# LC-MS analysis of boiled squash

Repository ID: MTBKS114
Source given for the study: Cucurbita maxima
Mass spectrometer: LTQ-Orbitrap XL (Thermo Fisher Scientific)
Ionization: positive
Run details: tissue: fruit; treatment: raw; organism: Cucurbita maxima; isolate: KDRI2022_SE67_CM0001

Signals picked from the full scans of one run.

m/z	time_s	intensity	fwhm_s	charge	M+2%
407.106	351	4.0e5	8	-	-
105.110	351	3.8e5	6	-	-
134.052	351	1.5e5	10	-	-
279.130	351	1.2e5	6	-	-
110.027	351	8.1e4	10	-	-
713.132	352	4.1e5	7	1	-
252.144	352	2.0e5	8	-	-
537.191	352	1.7e5	6	-	-
859.201	352	1.6e5	6	-	-
330.141	352	1.3e5	10	-	-
448.133	352	1.3e5	6	-	-
569.159	352	1.2e5	6	-	-
167.022	352	1.1e5	6	-	-
643.196	352	9.8e4	6	-	-
331.101	352	8.1e4	6	-	-
850.296	352	7.4e4	6	-	-
975.352	352	7.4e4	6	-	-
116.036	352	7.3e4	9	-	-
147.071	353	5.8e5	10	-	-
132.065	353	3.5e5	4	-	-
296.145	353	3.4e5	6	-	-
432.171	353	2.5e5	10	-	-
751.088	353	9.2e4	6	-	-
147.073	355	6.6e5	13	-	-
816.298	355	5.0e5	7	1	-
396.126	355	4.1e5	7	-	-
380.095	355	2.9e5	13	-	-
404.140	355	2.7e5	7	-	-
243.183	355	2.6e5	6	-	-
786.288	355	2.3e5	10	1	-
188.032	355	1.8e5	6	-	-
605.018	355	1.6e5	16	-	-
716.131	355	1.4e5	6	-	-
291.130	355	1.3e5	9	-	-
686.121	355	9.5e4	6	-	-
248.088	355	8.6e4	9	-	-
247.058	356	6.6e5	9	-	-
550.234	356	5.9e5	7	1	-
295.113	356	3.4e5	10	-	-
285.013	356	3.3e5	9	-	-
594.224	356	2.9e5	7	1	-
270.118	356	2.4e5	7	-	-
309.058	356	2.2e5	7	-	-
390.161	356	2.0e5	6	-	-
105.104	356	1.6e5	7	-	-
366.116	356	1.5e5	6	-	-
756.277	356	1.5e5	12	1	-
603.153	356	1.5e5	6	-	-
253.092	356	1.4e5	9	-	-
1047.302	356	1.4e5	9	-	-
1142.383	356	9.5e4	4	-	-
374.129	356	9.3e4	6	-	-
151.073	356	9.0e4	9	-	-
292.115	356	7.7e4	10	-	-
221.077	356	7.2e4	9	-	-
279.047	358	6.7e5	6	-	-
814.282	358	6.0e5	7	1	8
145.049	358	5.8e5	4	-	-
261.037	358	4.9e5	7	-	-
714.116	358	2.8e5	7	-	-
273.119	358	2.5e5	7	-	-
191.066	358	2.5e5	10	-	-
175.108	358	2.2e5	6	-	-
418.155	358	2.0e5	6	-	-
1156.399	358	1.2e5	6	-	-
399.090	358	1.1e5	6	-	-
162.076	358	1.1e5	6	-	-
608.239	358	1.0e5	6	-	-
408.090	358	7.5e4	7	-	-
405.009	358	7.2e4	13	-	-
370.145	359	4.7e5	7	-	-
223.092	359	2.3e5	13	-	-
177.123	359	1.7e5	7	-	-
206.102	361	1.6e5	9	-	-
284.134	361	9.7e4	7	-	-
1138.389	362	3.5e5	7	1	17
755.142	362	1.8e5	7	-	-
449.116	362	1.6e5	10	-	-
131.034	362	1.3e5	10	-	-
143.082	362	1.1e5	6	-	-
446.187	362	1.1e5	13	-	-
1029.291	362	8.1e4	18	-	-
380.107	365	1.1e5	12	-	-
331.150	365	7.4e4	6	-	-
312.129	367	3.5e5	12	1	-
116.071	367	2.3e5	8	-	-
685.240	367	1.5e5	9	-	-
361.134	367	1.5e5	18	-	-
608.089	367	1.4e5	8	-	-
388.145	367	1.4e5	12	-	-
159.076	367	1.1e5	8	-	-
520.187	367	1.0e5	6	-	-
388.094	367	9.4e4	14	-	-
302.134	367	8.2e4	10	-	-
345.139	367	7.4e4	6	-	-
262.103	368	4.9e5	14	1	-
144.066	368	4.1e5	23	-	-
165.076	368	2.7e5	8	-	-
221.113	368	2.3e5	15	-	-
179.055	368	2.0e5	8	-	-
187.060	368	1.9e5	8	-	-
147.065	368	1.9e5	9	-	-
523.187	368	1.3e5	8	-	-
540.612	368	1.2e5	14	3	-
832.293	368	1.1e5	8	1	-
157.050	368	8.3e4	20	-	-
355.123	368	8.3e4	16	-	-
129.055	368	7.6e4	20	-	-
239.070	370	2.4e5	9	-	-
205.071	370	1.8e5	16	-	-
976.336	370	1.5e5	11	1	-
423.090	370	1.4e5	14	-	-
385.134	370	1.3e5	9	-	-
430.192	370	1.3e5	8	-	-
327.121	370	1.2e5	9	-	-
164.092	370	9.5e4	20	-	-
238.092	370	8.3e4	8	-	-
796.272	370	8.1e4	8	-	-
162.112	371	4.3e5	6	-	-
634.219	371	2.7e5	8	-	-
325.093	371	2.3e5	13	-	-
325.133	371	1.7e5	13	-	-
325.136	371	1.5e5	9	-	-
282.118	371	1.3e5	16	-	-
145.051	371	1.1e5	17	-	-
458.150	371	1.0e5	13	-	-
325.076	371	9.5e4	11	-	-
145.046	371	8.4e4	8	-	-
160.060	371	7.6e4	13	-	-
384.150	373	3.9e5	11	1	-
279.119	373	2.8e5	11	-	-
325.131	373	2.6e5	11	-	-
417.160	373	2.2e5	11	1	-
687.174	373	1.8e5	11	1	-
325.085	373	1.8e5	11	-	-
187.037	373	1.8e5	13	-	-
255.107	373	1.8e5	11	-	-
217.071	373	1.8e5	13	-	-
325.089	373	1.5e5	13	-	-
828.298	373	1.4e5	11	-	-
325.142	373	1.4e5	8	-	-
211.060	373	1.2e5	9	-	-
455.116	373	7.4e4	11	-	-
363.069	374	6.8e5	11	1	6
525.121	374	5.0e5	11	1	7
846.309	374	4.7e5	16	1	-
666.245	374	4.2e5	11	1	-
122.027	374	4.0e5	11	-	-
247.081	374	3.7e5	9	-	-
241.071	374	2.9e5	11	-	-
193.049	374	2.2e5	11	-	-
178.071	374	1.9e5	8	-	-
109.028	374	1.7e5	17	-	-
867.238	374	1.6e5	16	-	-
199.060	374	1.6e5	11	-	-
235.060	374	1.4e5	9	-	-
532.223	374	1.3e5	16	-	-
990.351	374	9.9e4	8	-	-
168.065	374	9.3e4	39	-	-
1170.415	374	9.1e4	9	-	-
208.118	374	8.3e4	20	-	-
169.050	374	8.1e4	17	-	-
325.103	376	6.7e5	13	1	-
179.128	376	6.3e5	16	2	-
266.123	376	4.8e5	13	1	-
723.196	376	4.5e5	16	1	-
864.320	376	3.8e5	13	1	12
203.053	376	2.9e5	16	-	-
325.127	376	2.5e5	10	-	-
325.099	376	2.2e5	13	1	-
229.071	376	2.1e5	11	-	-
1008.362	376	2.1e5	13	-	-
115.039	376	1.8e5	17	-	-
464.143	376	1.4e5	8	-	-
103.039	376	1.4e5	13	-	-
451.144	376	1.1e5	13	-	-
235.092	376	1.1e5	13	-	-
1044.384	376	9.8e4	11	1	-
608.240	376	9.7e4	8	-	-
221.065	378	3.3e5	13	-	-
284.080	378	2.6e5	25	-	-
289.085	378	2.0e5	11	-	-
219.170	378	2.0e5	8	-	-
885.249	378	1.7e5	16	1	-
152.584	378	1.7e5	8	-	-
193.071	378	1.6e5	19	-	-
133.050	378	1.1e5	19	-	-
306.118	378	9.9e4	8	-	-
185.044	378	9.4e4	10	-	-
145.046	378	8.0e4	11	-	-
434.187	378	7.4e4	19	-	-
282.087	378	7.2e4	14	-	-
524.208	378	7.2e4	14	-	-
278.135	379	3.4e5	8	-	-
112.051	379	2.9e5	6	-	-
123.065	379	2.8e5	17	-	-
685.240	379	2.2e5	8	1	-
290.076	379	2.1e5	19	-	-
565.155	379	1.5e5	13	-	-
134.056	379	1.5e5	8	-	-
316.124	379	1.2e5	11	-	-
113.023	379	1.1e5	13	-	-
277.032	379	9.7e4	12	-	-
405.098	379	8.4e4	16	-	-
376.145	379	8.4e4	9	-	-
1209.355	379	8.3e4	14	1	-
175.060	379	7.9e4	13	-	-
519.178	379	7.7e4	6	-	-
829.282	381	6.9e5	9	1	7
991.335	381	5.9e5	8	1	15
847.293	381	4.7e5	8	1	-
244.093	381	3.6e5	8	-	-
811.272	381	2.8e5	19	1	-
1171.399	381	2.6e5	9	1	-
256.103	381	2.3e5	12	-	-
298.062	381	2.1e5	23	2	-
973.325	381	1.8e5	9	1	-
105.055	381	1.8e5	11	-	-
168.990	381	1.5e5	11	-	-
1333.452	381	9.9e4	6	-	-
159.051	381	9.6e4	9	-	-
235.165	381	9.2e4	9	-	-
910.315	381	8.2e4	6	-	-
118.088	381	7.6e4	6	-	-
143.082	382	6.4e5	6	-	-
321.104	382	5.3e5	9	1	-
217.118	382	4.8e5	8	-	-
814.282	382	4.1e5	9	1	-
1188.426	382	3.7e5	11	1	16
1047.302	382	3.1e5	11	1	12
186.076	382	2.9e5	17	-	-
1371.408	382	2.6e5	8	1	25
825.274	382	1.9e5	8	-	-
357.249	382	1.3e5	12	-	-
843.284	382	1.2e5	6	-	-
800.267	382	1.1e5	9	-	-
577.245	382	9.7e4	12	-	-
106.086	382	9.3e4	8	-	-
765.207	382	8.5e4	9	-	-
1004.353	382	7.9e4	6	-	-
385.092	384	4.2e5	28	1	-
184.064	384	3.8e5	8	-	-
901.351	384	2.7e5	8	-	-
182.048	384	2.3e5	8	-	-
260.053	384	2.1e5	8	-	-
267.155	384	1.9e5	8	-	-
689.211	384	1.6e5	9	1	-
1101.413	384	1.3e5	6	-	-
451.109	384	1.2e5	8	-	-
1054.404	384	1.1e5	11	1	-
229.122	384	1.1e5	6	-	-
1139.653	384	8.3e4	15	1	-
603.153	384	8.1e4	12	-	-
208.030	384	7.8e4	8	-	-
1143.526	384	7.5e4	8	2	-
235.184	384	7.4e4	9	-	-
265.139	384	7.4e4	6	-	-
939.359	385	2.4e5	6	2	-
178.017	385	2.2e5	14	-	-
819.298	385	2.0e5	8	1	-
258.118	385	1.8e5	14	-	-
998.378	385	1.4e5	6	-	-
252.217	385	1.3e5	15	-	-
249.037	385	1.0e5	14	-	-
263.087	385	1.0e5	6	-	-
353.084	387	6.6e5	9	1	-
204.147	387	4.5e5	9	-	-
228.108	387	2.5e5	14	-	-
302.144	387	2.2e5	7	-	-
427.095	387	2.1e5	6	-	-
330.139	387	2.0e5	14	-	-
247.184	387	1.7e5	17	-	-
777.306	387	1.4e5	6	-	-
280.103	387	1.3e5	15	-	-
639.234	387	9.0e4	9	-	-
102.128	387	8.9e4	14	-	-
135.065	388	6.5e5	9	-	-
203.147	388	2.8e5	6	-	-
203.154	388	2.5e5	9	-	-
674.271	388	2.1e5	6	1	-
203.144	388	1.9e5	6	-	-
657.245	388	1.8e5	9	-	-
629.250	388	1.7e5	6	-	-
1146.755	388	1.6e5	17	1	27
285.118	388	1.4e5	9	-	-
477.181	388	1.3e5	12	-	-
885.249	388	1.2e5	9	1	-
948.365	388	1.2e5	5	-	-
294.264	388	1.0e5	18	-	-
330.176	388	9.0e4	7	-	-
447.171	388	8.6e4	7	-	-
203.141	388	8.5e4	6	-	-
957.370	390	4.9e5	7	2	-
786.312	390	3.4e5	6	2	-
102.091	390	3.1e5	10	-	-
174.076	390	2.3e5	10	-	-
293.063	390	1.3e5	7	-	-
547.145	390	1.3e5	14	-	-
709.198	390	1.2e5	7	-	-
370.083	390	1.1e5	7	-	-
783.217	390	1.1e5	6	-	-
249.108	390	9.7e4	7	-	-
240.071	390	8.2e4	7	-	-
218.113	390	8.0e4	6	-	-
981.473	390	7.6e4	12	2	-
158.003	390	7.5e4	12	-	-
723.196	391	7.2e5	9	1	-
255.107	391	5.6e5	6	-	-
272.134	391	4.6e5	6	-	-
300.165	391	4.4e5	7	-	-
1065.312	391	3.0e5	7	1	-
446.187	391	2.7e5	10	1	-
1128.428	391	2.6e5	6	2	-
142.086	391	1.4e5	6	-	-
707.222	391	1.4e5	10	-	-
712.199	391	1.3e5	6	2	-
461.150	391	1.1e5	6	-	-
541.141	391	1.0e5	7	2	-
1407.430	391	9.7e4	7	-	-
367.081	391	8.8e4	7	-	-
883.258	391	8.8e4	6	2	-
1299.988	391	7.8e4	7	-	-
1386.500	393	7.3e5	9	1	24
127.050	393	3.1e5	6	-	-
1387.002	393	1.6e5	4	2	-
1215.943	393	8.2e4	6	-	-
361.134	394	3.3e5	15	-	-
523.187	394	3.2e5	19	1	-
1027.357	394	2.6e5	12	1	-
800.303	394	1.8e5	7	-	-
231.134	394	1.1e5	4	-	-
227.112	394	8.1e4	9	-	-
251.076	396	4.6e5	9	-	-
1072.414	396	3.9e5	16	1	19
276.119	396	2.4e5	9	-	-
325.104	396	1.7e5	10	-	-
620.239	396	1.4e5	7	-	-
288.155	396	1.4e5	10	-	-
325.121	396	1.4e5	15	-	-
1142.420	396	1.2e5	7	1	-
416.212	396	8.5e4	13	-	-
370.171	397	6.8e5	12	1	-
259.081	397	4.5e5	16	1	-
430.192	397	3.6e5	10	1	-
363.069	397	3.0e5	9	-	-
666.245	397	2.9e5	10	1	-
253.071	397	2.0e5	9	-	-
326.011	397	1.9e5	7	-	-
328.008	397	1.7e5	7	-	-
525.121	397	1.5e5	10	-	-
1369.472	397	1.5e5	12	1	20
811.272	397	1.4e5	7	-	-
1414.531	397	1.2e5	15	1	-
247.081	397	1.0e5	12	-	-
1008.363	397	9.8e4	10	-	-
828.298	397	8.3e4	7	-	-
271.081	399	5.0e5	10	1	-
307.102	399	4.7e5	16	1	-
497.198	399	3.8e5	9	1	-
365.105	399	3.2e5	33	-	-
115.087	399	3.0e5	7	-	-
162.089	399	2.5e5	7	-	-
821.304	399	1.2e5	10	-	-
532.223	399	1.1e5	10	-	-
223.060	399	1.1e5	13	-	-
829.283	399	9.8e4	9	-	-
659.250	400	3.9e5	9	-	-
665.261	400	3.5e5	9	1	-
845.325	400	1.7e5	10	-	-
1189.408	400	1.5e5	12	1	-
1187.441	400	1.2e5	9	1	-
306.129	400	9.0e4	7	-	-
277.092	400	8.5e4	30	-	-
839.314	402	2.8e5	13	1	-
162.076	402	2.3e5	9	-	-
218.150	402	1.2e5	18	-	-
325.124	402	1.0e5	15	-	-
388.193	402	9.8e4	9	-	-
490.213	402	9.7e4	9	-	-
1001.367	402	9.6e4	12	-	-
180.032	403	6.7e5	9	-	-
522.149	403	5.4e5	9	1	-
1019.378	403	4.6e5	12	1	14
148.097	403	1.6e5	12	-	-
147.022	403	1.6e5	6	-	-
267.155	403	1.5e5	9	-	-
1181.431	403	1.5e5	9	1	-
684.201	403	7.7e4	6	-	-
1464.029	403	7.3e4	16	2	-
139.052	405	4.4e5	7	-	-
1199.442	405	3.9e5	9	1	13
353.155	405	3.3e5	10	-	-
146.118	405	1.3e5	7	-	-
345.177	405	1.3e5	10	-	-
1361.495	405	1.1e5	7	1	-
131.082	405	9.1e4	16	-	-
709.288	405	8.5e4	9	-	-
547.234	406	6.1e5	7	1	-
360.157	406	1.4e5	30	-	-
176.011	406	1.1e5	9	-	-
